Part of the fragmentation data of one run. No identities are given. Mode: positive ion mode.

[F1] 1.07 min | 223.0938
peaks = [(223.0962, 100), (198.1379, 32), (195.0964, 32), (182.9692, 31), (181.1169, 33), (173.0539, 38), (165.0901, 30), (159.9706, 28), (149.0983, 39), (147.0782, 34), (141.9379, 45), (141.8645, 30), (99.0775, 33), (95.0856, 30)]

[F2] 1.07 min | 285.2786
peaks = [(285.2761, 100), (269.0298, 50), (256.1385, 60), (250.0000, 55), (233.0470, 46), (217.0638, 47), (200.0369, 45), (195.0827, 45), (174.0648, 51), (159.0642, 46), (141.0535, 44), (127.0453, 47), (101.0582, 43), (86.1022, 43)]

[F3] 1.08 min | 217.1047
peaks = [(217.1057, 100), (199.0652, 14), (196.0836, 9), (195.0688, 9), (195.0466, 8), (194.9439, 8), (194.0871, 8), (183.0968, 9), (168.0871, 9), (156.1143, 9), (155.1075, 12), (114.0517, 7), (97.1007, 10), (79.0668, 8)]

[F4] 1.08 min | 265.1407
peaks = [(265.1417, 100), (249.1499, 41), (247.1009, 23), (241.0171, 27), (233.1198, 19), (232.1465, 20), (209.1241, 28), (200.0678, 22), (173.0957, 22), (165.1310, 24), (161.0953, 23), (123.0792, 22), (121.1022, 23), (97.0288, 24)]

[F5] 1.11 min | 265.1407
peaks = [(265.1396, 100), (246.1081, 27), (209.1270, 27), (207.1270, 27), (207.1035, 27), (206.1620, 24), (201.0785, 24), (167.1065, 33), (147.0445, 24), (137.1007, 24), (121.0650, 24), (98.0236, 25), (85.1015, 28), (81.0681, 23)]

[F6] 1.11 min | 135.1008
peaks = [(135.0989, 100), (129.0429, 47), (117.9615, 42), (117.0900, 72), (115.9984, 36), (90.0649, 49), (89.0565, 47), (88.0239, 57), (75.9030, 5)]

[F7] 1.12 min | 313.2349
peaks = [(313.2328, 100), (281.1366, 24), (271.2615, 28), (216.1451, 25), (190.0207, 24), (174.0727, 22), (172.0875, 22), (171.1292, 24), (163.0453, 27), (155.1248, 24), (155.1025, 21), (143.1063, 33), (127.9769, 27), (97.0282, 29)]

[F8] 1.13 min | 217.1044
peaks = [(217.1044, 100), (201.1462, 6), (199.1044, 11), (188.9671, 6), (185.0983, 6), (183.1014, 8), (182.1055, 7), (178.0717, 6), (174.9472, 6), (163.0771, 5), (158.0794, 7), (145.0480, 7), (130.0181, 6), (99.0438, 5)]

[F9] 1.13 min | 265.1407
peaks = [(265.1389, 100), (249.1487, 53), (249.1112, 33), (224.9904, 26), (223.1572, 26), (205.1328, 24), (203.1247, 33), (200.0444, 24), (191.1817, 26), (163.1087, 28), (162.1175, 27), (136.0761, 25), (135.0761, 25), (83.0871, 24)]

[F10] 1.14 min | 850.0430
peaks = [(850.0464, 69), (807.9975, 100), (678.0991, 29), (573.6708, 29), (563.0403, 33), (554.5063, 26), (520.0198, 27), (490.7715, 30), (399.9500, 28), (342.9559, 27), (310.0823, 29), (309.8128, 27), (306.1008, 25), (300.9816, 25)]

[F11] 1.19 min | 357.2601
peaks = [(357.2617, 100), (355.2861, 81), (337.0727, 34), (317.1554, 37), (313.2046, 32), (259.1062, 34), (253.0111, 33), (232.0740, 30), (227.1247, 31), (198.0848, 32), (183.0997, 37), (171.8948, 38), (157.0847, 38), (109.0610, 34)]

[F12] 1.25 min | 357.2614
peaks = [(357.2647, 100), (355.2827, 17), (321.1723, 12), (299.1602, 12), (291.1512, 12), (263.0766, 12), (242.1201, 12), (224.0850, 16), (196.0977, 14), (196.0643, 12), (186.0653, 13), (183.1007, 38), (171.0747, 13), (143.0891, 12)]

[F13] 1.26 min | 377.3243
peaks = [(357.1305, 68), (355.1920, 72), (332.0909, 63), (272.0711, 58), (242.9653, 58), (237.0888, 59), (221.0805, 59), (203.0484, 91), (195.1179, 63), (183.2073, 56), (181.0599, 100), (176.9991, 58), (166.0623, 60), (89.0585, 58)]

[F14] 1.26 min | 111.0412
peaks = [(111.0442, 27), (104.6531, 2), (98.5130, 100), (89.5074, 21), (75.1636, 2)]

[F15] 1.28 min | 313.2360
peaks = [(313.2378, 100), (294.2121, 27), (273.0754, 28), (261.1839, 35), (257.1865, 26), (237.0826, 29), (197.0788, 25), (157.0855, 28), (149.1324, 35), (143.1033, 27), (141.0300, 28), (131.9887, 25), (117.0887, 29), (99.0400, 57)]

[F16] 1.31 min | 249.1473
peaks = [(232.1162, 98), (225.0501, 94), (224.9785, 60), (215.0797, 59), (193.0803, 59), (189.0847, 62), (187.0155, 65), (185.1064, 66), (181.0688, 84), (168.9801, 69), (165.1514, 61), (145.1031, 62), (129.0045, 100), (123.0821, 73)]

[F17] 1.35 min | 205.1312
peaks = [(191.1432, 50), (188.1056, 75), (188.0695, 77), (187.1351, 71), (187.0958, 58), (178.1183, 73), (171.1058, 51), (169.0870, 100), (164.9931, 55), (146.0554, 53), (145.1055, 55), (139.0349, 51), (132.0891, 54), (123.0770, 59)]

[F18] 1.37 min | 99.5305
peaks = [(87.0029, 70), (81.0699, 100), (79.0156, 66)]

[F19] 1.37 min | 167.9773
peaks = [(167.9758, 100), (156.0622, 43), (153.0544, 43), (151.0955, 35), (144.9954, 35), (144.0585, 34), (144.0012, 67), (126.0367, 35), (121.1032, 35), (117.0220, 51), (109.0298, 34), (100.9483, 35), (84.9622, 45), (81.0359, 39)]

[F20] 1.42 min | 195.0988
peaks = [(195.0975, 100), (185.0955, 59), (177.1285, 52), (176.0546, 53), (173.0616, 50), (170.9783, 56), (167.8731, 49), (153.9508, 59), (153.0518, 48), (151.0441, 60), (133.0924, 60), (117.0671, 47), (104.0336, 46), (100.0336, 57)]

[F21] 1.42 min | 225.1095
peaks = [(225.1082, 100), (221.0093, 20), (220.0822, 22), (215.0562, 20), (209.1587, 37), (207.1423, 34), (183.9181, 17), (183.0591, 26), (161.9682, 17), (110.9814, 17), (107.0839, 21), (99.0775, 17), (97.1046, 19), (79.0580, 20)]

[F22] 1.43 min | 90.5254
peaks = [(88.5320, 17), (88.0220, 100), (87.0047, 65), (79.0173, 44)]

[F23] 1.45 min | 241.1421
peaks = [(241.1413, 100), (225.1544, 23), (219.0512, 25), (196.9531, 23), (194.0843, 24), (185.0955, 32), (181.0901, 24), (181.0553, 33), (175.9926, 28), (143.0960, 25), (140.0447, 24), (122.0623, 23), (107.0851, 28), (83.0508, 35)]

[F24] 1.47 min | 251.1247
peaks = [(251.1277, 100), (235.1336, 25), (233.1502, 39), (209.1127, 27), (208.9345, 28), (207.0193, 25), (205.1073, 30), (193.0472, 26), (192.0623, 31), (191.1460, 28), (158.0654, 25), (141.0559, 33), (123.0880, 25), (116.9747, 28)]

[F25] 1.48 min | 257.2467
peaks = [(257.2449, 100), (215.0476, 33), (187.1678, 36), (175.0788, 31), (173.1541, 35), (166.0955, 35), (165.0876, 39), (151.0662, 31), (149.0935, 36), (137.0662, 33), (133.0803, 32), (103.0989, 41), (99.0458, 31), (83.0813, 37)]

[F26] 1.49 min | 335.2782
peaks = [(335.2792, 49), (333.1167, 45), (317.2190, 71), (289.1970, 45), (281.1100, 50), (276.2084, 48), (230.1245, 62), (205.1158, 45), (201.0730, 56), (158.0279, 45), (143.1032, 49), (133.0854, 100), (109.0692, 46), (83.0889, 55)]

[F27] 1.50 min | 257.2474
peaks = [(257.2447, 100), (254.9151, 36), (241.2146, 30), (232.9652, 32), (224.0314, 33), (217.0933, 41), (209.1530, 33), (203.1787, 29), (192.1010, 30), (181.0796, 32), (179.0708, 33), (157.0947, 32), (127.1126, 32), (114.0900, 28)]

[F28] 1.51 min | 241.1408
peaks = [(241.1386, 59), (207.1429, 49), (183.0984, 100), (155.9952, 64), (155.1051, 38), (148.9528, 35), (141.1268, 36), (139.1053, 37), (127.0409, 34), (111.0799, 33), (109.1025, 40), (101.0263, 36), (95.0876, 45), (83.0455, 34)]

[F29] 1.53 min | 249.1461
peaks = [(249.1438, 100), (230.1187, 41), (229.1125, 42), (209.0582, 44), (191.1049, 34), (175.1131, 34), (171.1398, 36), (161.0866, 41), (157.0050, 35), (153.0914, 34), (137.0613, 33), (114.0922, 36), (110.0390, 34), (99.0439, 34)]

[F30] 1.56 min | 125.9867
peaks = [(125.9855, 63), (124.0516, 90), (115.0433, 56), (109.0880, 49), (109.0631, 100), (107.0832, 47), (104.0317, 73), (102.9678, 50), (98.0217, 14), (97.0988, 56), (97.0655, 61), (84.9588, 66), (83.0491, 51), (78.9944, 67)]

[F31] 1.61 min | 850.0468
peaks = [(850.0469, 31), (807.9966, 100), (675.9860, 19), (655.9860, 25), (546.0889, 20), (535.1065, 23), (495.1017, 22), (459.0757, 19), (395.0552, 20), (383.0760, 24), (340.9232, 20), (326.1148, 19), (234.9630, 19), (211.1386, 19)]

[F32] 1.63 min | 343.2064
peaks = [(341.0369, 15), (328.2123, 16), (301.0231, 15), (257.1418, 18), (224.0521, 23), (213.1046, 19), (195.1051, 17), (191.0443, 17), (185.0794, 19), (184.1053, 17), (183.1004, 100), (181.0635, 18), (164.0776, 18), (120.0870, 20)]

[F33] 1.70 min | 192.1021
peaks = [(192.1023, 100), (184.0720, 20), (182.1110, 26), (172.1216, 24), (169.9766, 21), (167.9763, 51), (160.0537, 23), (153.0815, 22), (151.9448, 19), (149.9736, 23), (139.9826, 38), (136.9542, 19), (116.9661, 39), (105.9772, 22)]

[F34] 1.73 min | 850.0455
peaks = [(850.0397, 40), (839.0182, 31), (808.9926, 58), (807.9965, 100), (688.0649, 27), (661.1642, 23), (644.1404, 27), (592.4012, 27), (462.9857, 25), (319.9299, 38), (317.9346, 33), (272.0775, 25), (267.0185, 24), (246.0708, 30)]

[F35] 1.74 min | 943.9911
peaks = [(943.9858, 100), (911.0424, 25), (724.0789, 29), (678.4051, 24), (656.0981, 25), (623.0392, 30), (609.0163, 25), (579.0071, 32), (570.5329, 30), (519.0776, 23), (440.9175, 45), (377.0378, 26), (278.0188, 23), (147.0422, 23)]

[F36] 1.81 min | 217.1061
peaks = [(217.1089, 100), (201.0843, 50), (200.0370, 47), (199.1242, 46), (194.9440, 53), (174.0833, 57), (173.0775, 56), (161.0714, 57), (144.0800, 47), (143.9989, 48), (139.0538, 68), (125.0589, 60), (123.0859, 50), (116.1012, 53)]

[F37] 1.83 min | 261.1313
peaks = [(261.1297, 100), (250.0419, 11), (245.1380, 11), (244.1722, 10), (221.0479, 22), (207.1310, 10), (203.1504, 9), (183.1021, 11), (146.9747, 11), (143.1009, 9), (139.1100, 9), (135.0808, 11), (132.1052, 12), (125.0967, 10)]

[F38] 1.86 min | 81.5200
peaks = [(79.0156, 100)]

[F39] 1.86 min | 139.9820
peaks = [(139.9807, 100), (127.0715, 30), (126.9618, 40), (123.1145, 21), (122.0239, 20), (121.9747, 23), (121.0256, 25), (117.0370, 40), (111.0757, 25), (98.9944, 26), (98.9568, 23), (97.0652, 42), (96.0886, 27), (93.0668, 39)]

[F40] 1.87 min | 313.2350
peaks = [(313.2338, 100), (272.2710, 21), (266.9958, 23), (245.0209, 24), (229.9768, 21), (229.0642, 25), (225.9905, 22), (211.0519, 21), (181.0837, 25), (173.1183, 22), (157.0810, 29), (144.9810, 21), (113.0645, 25), (83.0490, 28)]

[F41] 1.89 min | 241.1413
peaks = [(241.1422, 67), (231.0906, 53), (225.0441, 52), (223.0563, 47), (207.1383, 59), (205.1614, 47), (201.0560, 54), (187.0835, 49), (181.0833, 100), (181.0420, 83), (161.0209, 59), (157.0049, 51), (153.0912, 52), (123.0770, 49)]

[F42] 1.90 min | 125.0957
peaks = [(115.9984, 33), (111.0422, 59), (108.9551, 15), (108.9219, 37), (107.0873, 100), (106.0303, 40), (84.9586, 52)]

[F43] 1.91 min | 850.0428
peaks = [(850.0379, 44), (808.9920, 28), (808.0751, 20), (807.9983, 100), (687.1684, 22), (666.2552, 19), (635.2458, 19), (595.5943, 19), (578.0172, 23), (519.0458, 30), (485.0763, 21), (291.1002, 22), (248.0864, 19), (222.0214, 19)]

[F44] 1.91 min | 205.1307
peaks = [(205.1276, 100), (187.0953, 47), (186.9503, 44), (181.0635, 57), (180.0697, 43), (178.0463, 76), (171.0966, 56), (170.1269, 68), (165.9905, 61), (155.9753, 52), (149.0838, 52), (142.9987, 51), (127.0767, 48), (98.0945, 52)]

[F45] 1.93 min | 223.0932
peaks = [(223.0966, 100), (217.0933, 15), (209.0956, 18), (203.0343, 12), (202.0440, 14), (191.1077, 12), (185.0579, 15), (183.0963, 14), (181.0839, 12), (141.9594, 14), (139.0796, 13), (136.0530, 19), (116.0692, 12), (95.0838, 13)]

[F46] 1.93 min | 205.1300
peaks = [(205.1307, 93), (196.1283, 69), (196.0838, 95), (181.0128, 75), (178.1223, 81), (176.0825, 68), (167.0013, 71), (161.0462, 70), (158.0105, 79), (148.0565, 100), (142.0944, 75), (127.0352, 75), (108.0316, 78), (99.0815, 68)]

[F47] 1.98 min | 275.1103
peaks = [(275.1085, 100), (247.0823, 13), (245.1113, 8), (235.0941, 8), (235.0636, 10), (223.1285, 8), (221.1514, 9), (217.1138, 8), (208.1451, 8), (195.0717, 12), (188.0856, 11), (123.0572, 7), (115.0767, 9), (113.0223, 8)]

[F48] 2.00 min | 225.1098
peaks = [(225.1080, 100), (208.1411, 20), (207.1399, 26), (193.0142, 18), (184.0613, 26), (182.9921, 20), (181.0502, 19), (180.1552, 23), (149.1027, 22), (137.0939, 19), (134.1030, 21), (123.0815, 19), (117.9832, 18), (109.1001, 37)]

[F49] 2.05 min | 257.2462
peaks = [(241.1453, 64), (239.1355, 100), (237.0582, 72), (233.1352, 58), (233.0502, 56), (225.1696, 59), (197.0119, 57), (150.0467, 69), (139.1054, 60), (139.0397, 58), (135.1178, 63), (134.0891, 60), (109.1046, 64), (98.1044, 63)]

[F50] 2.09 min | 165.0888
peaks = [(165.0909, 100), (152.0305, 27), (149.0207, 25), (146.0554, 35), (136.1109, 37), (130.0091, 40), (121.1000, 33), (119.0826, 29), (119.0501, 26), (117.0177, 36), (113.9626, 29), (109.0630, 35), (105.0704, 33), (84.9568, 27)]

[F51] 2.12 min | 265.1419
peaks = [(265.1402, 100), (249.1458, 40), (234.0648, 15), (231.1420, 31), (223.0899, 16), (219.0984, 15), (207.0622, 16), (206.0907, 20), (205.0873, 15), (191.0663, 16), (178.0957, 16), (177.1656, 21), (172.0954, 17), (147.1192, 19)]

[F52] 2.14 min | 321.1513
peaks = [(321.1531, 95), (319.1339, 25), (304.1500, 27), (303.2035, 27), (303.1425, 100), (302.1403, 25), (226.0981, 37), (222.9851, 33), (212.1016, 29), (202.0128, 24), (183.1022, 25), (147.0831, 31), (140.0824, 31), (104.9990, 25)]

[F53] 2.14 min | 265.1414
peaks = [(265.1420, 100), (249.1155, 54), (241.0601, 45), (235.1214, 42), (233.0440, 37), (204.0864, 51), (196.0057, 39), (191.0608, 38), (159.0792, 52), (134.9560, 42), (125.0655, 44), (99.0458, 49), (87.0463, 51), (85.0667, 36)]

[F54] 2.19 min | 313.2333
peaks = [(313.2358, 100), (311.1547, 27), (301.0646, 23), (295.2394, 23), (259.1637, 23), (216.0868, 23), (198.9784, 26), (169.0913, 27), (161.0569, 24), (160.0612, 23), (151.0418, 25), (133.0850, 24), (111.0841, 23), (91.0545, 23)]

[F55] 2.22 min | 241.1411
peaks = [(241.1397, 100), (225.1426, 39), (218.0668, 39), (200.9659, 39), (183.0592, 36), (181.0879, 46), (181.0448, 35), (167.0706, 43), (166.0956, 44), (165.0927, 36), (165.0570, 41), (135.1709, 36), (99.0498, 41), (95.0857, 36)]

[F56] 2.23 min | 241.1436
peaks = [(223.1010, 81), (222.1518, 85), (218.0698, 100), (207.1385, 90), (196.1394, 75), (195.1023, 74), (183.0977, 93), (181.0540, 84), (163.0378, 80), (157.1221, 81), (149.0984, 84), (143.0771, 75), (133.0987, 78), (95.0818, 74)]

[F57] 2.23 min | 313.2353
peaks = [(313.2344, 100), (297.1550, 22), (292.0730, 23), (272.9210, 24), (253.0490, 23), (228.0424, 31), (205.1216, 27), (181.0455, 39), (169.0809, 25), (153.0151, 22), (149.0669, 23), (136.1203, 26), (128.0805, 24), (91.0545, 23)]

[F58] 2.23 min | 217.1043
peaks = [(217.1048, 92), (201.1210, 43), (199.1348, 38), (194.9440, 40), (190.0729, 45), (186.9259, 41), (186.0679, 42), (183.1071, 100), (173.0827, 43), (169.0112, 39), (168.0665, 50), (165.0927, 37), (153.0938, 34), (101.0283, 39)]

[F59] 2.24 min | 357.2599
peaks = [(357.2603, 100), (355.2820, 26), (329.1989, 14), (295.0959, 20), (255.1310, 14), (247.1323, 14), (206.0623, 14), (197.0732, 15), (191.0911, 14), (185.0822, 17), (171.0955, 21), (156.1418, 18), (140.0825, 17), (119.0849, 15)]

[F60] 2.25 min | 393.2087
peaks = [(393.2055, 100), (391.1570, 13), (377.3258, 22), (281.1734, 16), (253.0921, 14), (226.9988, 13), (217.1489, 14), (195.1244, 17), (193.0859, 14), (188.0719, 19), (182.0385, 13), (149.0207, 17), (133.0850, 14), (125.0967, 14)]

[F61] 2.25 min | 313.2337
peaks = [(313.2338, 100), (297.0388, 15), (208.1422, 14), (199.0437, 13), (183.1023, 14), (181.0876, 12), (177.1340, 17), (170.9915, 15), (167.0295, 12), (158.9965, 12), (158.0854, 13), (150.0637, 12), (99.1191, 13), (95.0857, 12)]

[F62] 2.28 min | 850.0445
peaks = [(850.0465, 34), (810.0293, 24), (809.0007, 25), (808.0068, 100), (562.1353, 25), (505.1623, 24), (501.1653, 25), (483.0074, 25), (436.1091, 28), (383.0876, 24), (250.1542, 27), (249.1145, 23), (235.0209, 23), (139.0350, 22)]

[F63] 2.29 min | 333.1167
peaks = [(333.1162, 88), (329.1302, 68), (317.1765, 48), (312.0179, 49), (265.0924, 61), (239.0660, 51), (169.0499, 50), (167.0680, 71), (165.0748, 55), (151.0956, 100), (151.0394, 48), (143.1152, 66), (137.0592, 59), (89.0622, 63)]

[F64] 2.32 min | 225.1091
peaks = [(225.1115, 100), (223.1959, 21), (215.1146, 24), (208.1507, 22), (207.1349, 31), (204.0495, 22), (200.0566, 22), (181.0474, 20), (167.0680, 32), (163.1169, 24), (159.9681, 20), (150.1050, 21), (139.1100, 20), (110.0702, 20)]

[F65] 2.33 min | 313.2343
peaks = [(313.2339, 100), (297.1561, 28), (295.1402, 29), (288.9908, 32), (267.0672, 43), (221.1246, 35), (209.1213, 28), (181.0501, 28), (169.0875, 40), (169.0447, 30), (161.0929, 26), (142.0848, 29), (133.1033, 26), (111.0862, 32)]

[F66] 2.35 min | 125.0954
peaks = [(125.0934, 100), (107.0856, 61), (97.9902, 39), (84.9589, 33), (82.0610, 24)]

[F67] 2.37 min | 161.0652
peaks = [(161.0635, 100), (151.0747, 21), (149.0450, 18), (143.1081, 28), (143.0687, 20), (140.0237, 22), (139.0502, 22), (134.1237, 28), (115.0753, 17), (113.9639, 16), (104.0317, 24), (97.9705, 20), (97.1035, 24), (97.0635, 25)]

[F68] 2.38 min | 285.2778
peaks = [(285.2819, 75), (268.1796, 52), (266.0936, 55), (263.0765, 49), (245.0988, 45), (241.0262, 43), (225.0950, 49), (181.0475, 47), (167.0758, 58), (133.0850, 100), (109.1004, 50), (101.0603, 45), (95.0838, 43), (89.0558, 48)]

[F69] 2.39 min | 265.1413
peaks = [(265.1387, 100), (257.0429, 36), (249.1091, 72), (247.1322, 39), (237.0580, 39), (225.1366, 37), (223.0979, 36), (220.1266, 41), (209.1127, 34), (148.0515, 36), (131.0835, 39), (123.0858, 39), (109.1004, 39), (95.0449, 37)]

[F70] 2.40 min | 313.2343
peaks = [(313.2361, 100), (306.1287, 32), (297.1519, 43), (295.1982, 50), (295.1641, 36), (280.9633, 32), (280.1409, 43), (265.0470, 43), (235.1671, 36), (209.0494, 30), (200.1016, 30), (179.0334, 31), (171.0512, 34), (153.0544, 32)]

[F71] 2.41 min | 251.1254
peaks = [(251.1282, 100), (239.1071, 25), (229.1575, 23), (213.0407, 17), (211.0952, 20), (199.1073, 20), (198.1323, 17), (195.1244, 20), (171.1084, 17), (169.1250, 19), (147.0493, 22), (108.9883, 20), (103.0344, 17), (95.0488, 18)]

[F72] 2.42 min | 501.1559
peaks = [(501.1584, 100), (405.0473, 21), (370.2321, 23), (355.0556, 18), (335.0680, 21), (318.1473, 24), (299.1413, 21), (269.1734, 20), (259.0793, 19), (251.1235, 19), (249.1458, 18), (225.1217, 27), (225.0083, 31), (146.0530, 17)]

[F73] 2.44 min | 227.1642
peaks = [(217.0522, 65), (209.1589, 85), (208.1049, 64), (206.1079, 65), (205.0191, 73), (196.0725, 53), (194.0595, 54), (173.1638, 69), (155.0715, 68), (153.0554, 50), (149.0984, 55), (143.9726, 64), (109.0651, 100), (99.0795, 58)]

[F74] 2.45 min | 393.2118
peaks = [(393.2089, 100), (391.2087, 10), (379.3050, 12), (377.1844, 10), (309.2708, 11), (280.1310, 9), (267.1615, 10), (249.1866, 10), (219.0661, 11), (213.0727, 10), (193.0500, 11), (158.1154, 10), (151.0418, 11), (149.0238, 21)]

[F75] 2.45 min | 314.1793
peaks = [(297.1564, 91), (295.2256, 100), (252.1327, 53), (244.0821, 53), (223.1395, 51), (205.0618, 64), (195.1244, 58), (185.0832, 66), (174.0413, 55), (155.1113, 78), (147.1000, 72), (143.0486, 54), (129.0543, 53), (111.0820, 63)]

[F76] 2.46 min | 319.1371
peaks = [(319.1367, 100), (282.1042, 34), (281.1013, 23), (259.1189, 21), (240.1381, 24), (225.1128, 22), (220.0735, 24), (211.0693, 23), (210.0884, 29), (197.0798, 34), (162.0569, 21), (110.1098, 31), (99.0854, 22), (87.0474, 34)]

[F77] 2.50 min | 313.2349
peaks = [(313.2360, 100), (301.0681, 45), (297.1523, 33), (281.0801, 34), (277.2184, 35), (265.1313, 51), (265.0827, 33), (217.1255, 39), (189.1249, 34), (183.1069, 36), (155.1051, 33), (133.0620, 32), (99.0459, 39), (97.0988, 36)]

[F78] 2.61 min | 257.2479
peaks = [(257.2508, 100), (236.1528, 55), (221.1138, 77), (215.1554, 51), (210.0768, 50), (199.0624, 53), (198.0679, 49), (187.1079, 47), (187.0291, 46), (183.1022, 85), (134.0637, 47), (133.0643, 71), (109.0650, 45), (88.0799, 63)]

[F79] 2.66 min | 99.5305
peaks = [(81.0681, 100)]

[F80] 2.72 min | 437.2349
peaks = [(437.2351, 100), (435.2187, 5), (421.3580, 5), (411.1477, 5), (370.1442, 5), (265.1450, 8), (259.0708, 5), (257.1402, 7), (251.1286, 16), (243.0581, 5), (163.0783, 5), (145.1223, 6), (137.0618, 9), (115.0411, 6)]

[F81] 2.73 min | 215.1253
peaks = [(215.1249, 100), (205.0959, 23), (199.0947, 19), (197.1597, 25), (197.0676, 23), (197.0480, 21), (181.0822, 21), (162.1100, 25), (153.0890, 18), (111.0464, 23), (109.0651, 18), (99.0458, 28), (95.0895, 26), (94.0629, 21)]

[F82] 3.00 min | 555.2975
peaks = [(555.2980, 100), (553.3068, 4), (553.2435, 5), (343.1024, 6), (325.1210, 3), (311.1472, 4), (267.1217, 5), (254.1014, 4), (249.1100, 10), (239.0733, 3), (237.1162, 4), (219.0987, 3), (181.0510, 8), (155.0654, 4)]

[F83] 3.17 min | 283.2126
peaks = [(283.2148, 100), (274.1704, 11), (267.1662, 12), (263.0732, 11), (207.1109, 10), (206.1307, 10), (195.1744, 11), (173.9993, 11), (172.1380, 10), (168.0768, 10), (123.0417, 16), (122.0360, 10), (112.0871, 70), (85.0631, 10)]

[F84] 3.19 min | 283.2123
peaks = [(283.2136, 100), (265.0664, 22), (264.1287, 15), (247.2392, 16), (220.1384, 17), (201.0825, 18), (199.1017, 19), (183.0995, 17), (183.0619, 20), (133.1056, 16), (124.0803, 18), (124.0471, 20), (121.0291, 45), (112.0871, 39)]

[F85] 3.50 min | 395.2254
peaks = [(395.2235, 41), (375.2027, 31), (262.1558, 31), (232.1311, 25), (205.1322, 51), (199.1272, 20), (188.1033, 35), (181.0850, 18), (177.1106, 22), (166.0899, 29), (151.0385, 18), (144.0757, 49), (133.0861, 100), (89.0600, 65)]

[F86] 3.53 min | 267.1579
peaks = [(267.1574, 100), (249.1441, 16), (249.1075, 25), (233.1503, 22), (231.1368, 15), (225.1307, 11), (209.1228, 12), (206.1222, 11), (205.1547, 11), (205.1216, 11), (147.0817, 11), (143.0914, 11), (125.0611, 11), (84.9128, 10)]

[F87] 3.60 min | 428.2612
peaks = [(251.0543, 34), (249.1442, 34), (243.1570, 33), (236.1276, 23), (221.1414, 43), (205.1307, 32), (199.1254, 63), (193.0224, 23), (177.1123, 100), (155.0999, 57), (133.0861, 84), (131.0698, 27), (124.0794, 38), (89.0591, 76)]

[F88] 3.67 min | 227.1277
peaks = [(227.1303, 63), (209.1520, 100), (191.1448, 83), (186.0895, 65), (181.1202, 78), (173.1332, 91), (151.1085, 50), (149.1308, 56), (127.0759, 76), (125.0971, 49), (123.1178, 75), (123.0806, 62), (121.1043, 46), (107.0872, 49)]

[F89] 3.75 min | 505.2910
peaks = [(503.2721, 45), (433.2203, 48), (405.2151, 82), (393.1176, 45), (389.1151, 51), (361.1641, 43), (308.1426, 51), (307.1391, 90), (289.1346, 68), (254.1064, 43), (181.0539, 49), (167.0699, 54), (133.0864, 69), (89.0579, 100)]

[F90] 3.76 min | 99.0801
peaks = [(99.0785, 100), (99.0538, 32), (98.9834, 51)]

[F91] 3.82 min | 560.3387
peaks = [(557.8229, 13), (309.1878, 17), (265.1667, 16), (243.1482, 27), (221.1396, 39), (199.1269, 33), (177.1110, 59), (155.0987, 25), (133.0857, 100), (131.0727, 15), (124.0811, 23), (102.0673, 14), (89.0593, 73), (87.0420, 14)]

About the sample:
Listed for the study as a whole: Homo sapiens, environmental samples
Mass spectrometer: maXis
Preparation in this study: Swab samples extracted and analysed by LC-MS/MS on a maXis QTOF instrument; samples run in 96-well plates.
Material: house floor surface
Dataset: Amazon skin and environmental samples
